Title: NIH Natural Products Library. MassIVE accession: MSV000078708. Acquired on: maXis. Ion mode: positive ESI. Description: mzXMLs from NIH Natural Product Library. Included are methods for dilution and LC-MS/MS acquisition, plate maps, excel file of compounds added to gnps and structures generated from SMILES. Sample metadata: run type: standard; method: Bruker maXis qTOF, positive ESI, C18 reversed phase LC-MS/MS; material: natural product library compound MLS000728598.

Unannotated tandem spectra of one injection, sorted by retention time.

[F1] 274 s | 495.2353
**dominant (above 50% of base peak)** 130.0636,132.0827,159.0886,169.0752,187.0873,219.0684,347.1566
**major (20-50%)** 128.8523,132.0553,133.0822,170.0611,171.0947,188.0940,231.9643,316.1490,318.1658,345.8562,394.1615

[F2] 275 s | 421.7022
**dominant (above 50% of base peak)** 132.0809
**major (20-50%)** 130.0679,171.0885,187.0906
**minor (5-20%)** 117.0581,122.0935,133.0815,134.0917,144.0814,154.0696,156.0815,160.0816,185.0814,199.0826,218.0941,271.1245,283.1200,323.1694

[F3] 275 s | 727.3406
**dominant (above 50% of base peak)** 489.2285
**major (20-50%)** 261.1089,490.2234
**minor (5-20%)** 132.0826,164.0304,262.1171,269.0833,277.0920,321.1510,330.1528,395.1850,471.2228,505.1852,523.8525,532.8053,565.9704,627.4476,652.1805

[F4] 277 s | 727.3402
**dominant (above 50% of base peak)** 489.2274
**major (20-50%)** 132.0848,187.0877,248.0918,261.1083,272.8937,350.1402,373.1692,436.8388,486.2682,488.3596,490.2326,493.7757,507.1687,623.3958,647.0111
**minor (5-20%)** 333.8286,347.1671

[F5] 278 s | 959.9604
**dominant (above 50% of base peak)** 489.2244,490.2278
**major (20-50%)** 491.2398
**minor (5-20%)** 246.8583,258.1039,316.1486,346.3667,437.2592,441.0339,457.8818,476.9301,482.2958,486.2114,488.3246,488.9229,493.2077,696.1735,875.0610

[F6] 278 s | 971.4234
**dominant (above 50% of base peak)** 389.0526,489.2349,490.2368,505.1946,509.2958
**major (20-50%)** 176.9335,304.9394,340.0138,346.1667,451.8710,487.1993,491.2273,503.2591,551.8032,553.7874,558.1141,668.9793,801.0744

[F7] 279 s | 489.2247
**dominant (above 50% of base peak)** 489.2255
**major (20-50%)** 237.0642
**minor (5-20%)** 130.9961,175.9263,177.1004,236.9897,271.1082,271.3148,293.9463,313.2077,327.1389,331.1553,340.1351,356.8914,376.1167,392.0618,409.6702,449.1760

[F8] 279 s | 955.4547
**dominant (above 50% of base peak)** 489.2275
**major (20-50%)** 490.2299
**minor (5-20%)** 491.2321
**trace (below 5%)** 327.6611,330.1549

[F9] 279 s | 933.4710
**dominant (above 50% of base peak)** 187.0886,346.1567
**major (20-50%)** 132.0823,133.0836,159.0932,188.0852,318.1575,467.2518
**minor (5-20%)** 184.9543,237.0571,240.7549,300.1448,308.1716,347.1591,468.2217,468.2639,489.2327,568.1984

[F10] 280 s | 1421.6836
**dominant (above 50% of base peak)** 489.2264
**major (20-50%)** 490.2340
**minor (5-20%)** 133.9766,281.2190,314.2159,314.9149,405.0666,427.2374,471.2334,482.1387,488.0566,488.4920,491.2164,819.1000,889.4803,953.3354,1116.7321,1261.6201

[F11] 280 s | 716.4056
**dominant (above 50% of base peak)** 489.2250,490.2313
**major (20-50%)** 176.0082,200.0596,272.8841,342.6616,486.7209
**minor (5-20%)** 130.0615,319.2137,330.8827,364.1168,392.1327,411.1863,428.7404,440.0190,464.2112,489.5483,629.0245

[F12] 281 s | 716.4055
**dominant (above 50% of base peak)** 489.2269
**major (20-50%)** 131.0713,133.9881,226.1535,243.9401,251.1991,326.1282,358.9098,382.9021,455.9337,490.2322,491.2084,491.2426,529.2192,583.8183,682.4156
**minor (5-20%)** 159.0949,325.1370

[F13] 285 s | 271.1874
**dominant (above 50% of base peak)** 227.0727
**major (20-50%)** 115.0553,128.0605,129.0692,141.0715,142.0774,143.0891,153.0713,155.0613,159.0170,199.0710,213.0940,228.0654,229.0780,241.0853
**minor (5-20%)** 152.0597,175.1352,233.1569

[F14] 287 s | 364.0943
**dominant (above 50% of base peak)** 239.0776,253.0824,296.0758,308.8373,324.0966,336.1047,337.1241,345.1140
**major (20-50%)** 153.0724,199.0753,201.0601,227.0654,242.9864,299.0731,314.0957,316.0847,327.1026,327.2934

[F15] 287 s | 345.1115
**dominant (above 50% of base peak)** 227.0700
**major (20-50%)** 205.0391,229.0184,237.0293,241.0815,241.1084,259.0637,260.0738,262.0290,262.0773,265.0592,269.0800,270.0734,281.0919,297.0972,305.0899,325.0423,343.0482

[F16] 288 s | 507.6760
**dominant (above 50% of base peak)** 345.1114
**major (20-50%)** 227.0653,298.0792,336.1103,346.1134
**minor (5-20%)** 152.0400,218.0823,247.0365,267.1084,275.0681,287.0766,308.1362,316.0926,325.0433,347.1162,354.1177,355.1223,505.3222

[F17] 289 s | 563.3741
**dominant (above 50% of base peak)** 563.3763
**trace (below 5%)** 97.0283,193.0033,236.1569,244.0860,310.0839,320.1424,347.3898,348.1364,365.1960,432.0558,464.8158,475.6791,487.3135,489.8960,497.9908,513.0623,554.0309

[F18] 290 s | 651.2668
**dominant (above 50% of base peak)** 227.0726,269.0802,270.0855,348.1134
**major (20-50%)** 105.0962,156.0940,241.0868,241.1100,243.8622,295.0288,310.0244,317.0658,326.1539,345.0936,348.1367,349.1095,361.0603,378.4476

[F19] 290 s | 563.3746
**dominant (above 50% of base peak)** 563.3781
**trace (below 5%)** 140.0686,140.9604,220.8895,285.0838,313.1899,330.0069,336.1255,348.1159,421.9998,429.2882,443.9436,471.8365,505.3508,517.2408,518.8082,518.9760,560.3310

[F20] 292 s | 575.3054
**dominant (above 50% of base peak)** 348.1216
**major (20-50%)** 349.1232
**minor (5-20%)** 132.0895,160.0753,190.9406,209.1810,213.1259,229.1021,232.9259,260.8480,267.2223,288.9344,298.2855,347.2192,399.0760,408.0602,450.9576,505.3419

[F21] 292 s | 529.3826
**dominant (above 50% of base peak)** 132.0849,136.8740,150.9719,192.0367,247.9352,275.9271,286.8811,335.9997,342.2785,343.2548,348.1288,395.4739,418.0635,418.1286,482.3745,526.6213,529.3821
**major (20-50%)** 323.1479

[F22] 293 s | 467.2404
**dominant (above 50% of base peak)** 132.0791
**major (20-50%)** 112.9675,130.0650,131.0644,133.0887,133.8774,135.0221,161.1044,169.0698,187.0863,227.0672,227.8356,228.0189,239.0900,299.1180,309.1313,334.8260,446.1900

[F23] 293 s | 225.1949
**dominant (above 50% of base peak)** 143.1194,199.0782,225.1938
**major (20-50%)** 95.0835,143.0594,162.0481,181.0367,183.0911,193.0918
**minor (5-20%)** 132.0002,198.9547

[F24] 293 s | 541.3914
**dominant (above 50% of base peak)** 99.0799,104.0176,150.9670,224.9069,229.9162,320.8585,338.8587,339.3351,369.1967,386.4775,387.9854,390.6716,395.4857,425.3386,432.8131,433.4883,453.9404,525.9500

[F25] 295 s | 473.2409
**dominant (above 50% of base peak)** 132.0804
**major (20-50%)** 141.9120,171.0891
**minor (5-20%)** 121.9084,130.0638,156.0841,173.1286,199.0824,213.1115,285.1444,285.7194,286.1435,291.1548,304.9778,312.1694,313.2042,317.6936,459.2331

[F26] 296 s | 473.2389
**dominant (above 50% of base peak)** 132.0816
**major (20-50%)** 130.0665,144.0821,171.0895
**minor (5-20%)** 133.0865,162.0052,164.8473,170.0549,199.0859,259.1230,271.1157,273.1367,283.1173,286.1369,326.1355,330.1697,369.1016,377.1134

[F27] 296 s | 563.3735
**dominant (above 50% of base peak)** 561.3542,563.3724
**minor (5-20%)** 242.1436,318.1622,323.1590,327.9456,338.1121,344.9240,346.0634,358.1373,369.0251,400.8716,422.9290,436.9767,535.8148,552.4679,554.7766,560.7463

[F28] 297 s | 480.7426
**dominant (above 50% of base peak)** 132.0810
**major (20-50%)** 130.0683,177.1058,187.0846,295.1165,307.1263,344.1444
**minor (5-20%)** 188.0858,211.0594,237.1124,266.1825,270.0117,306.1609,312.1485,313.9268,315.1447,318.1480,324.1688

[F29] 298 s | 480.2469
**dominant (above 50% of base peak)** 132.0807
**major (20-50%)** 130.0649,168.0879,169.0734,187.0850,283.1113
**minor (5-20%)** 115.0523,196.1099,222.9294,244.2478,273.1438,295.1233,298.1241,304.1094,337.1259,345.1855,360.8200,461.2441

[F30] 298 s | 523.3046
**dominant (above 50% of base peak)** 187.0854
**major (20-50%)** 107.9661,132.0815,153.0676,159.0940,200.0427,243.1759,252.9370,290.8695,322.8261,334.8734,341.0349,370.8739,377.4611,393.2804,454.9395,463.2553,521.2639
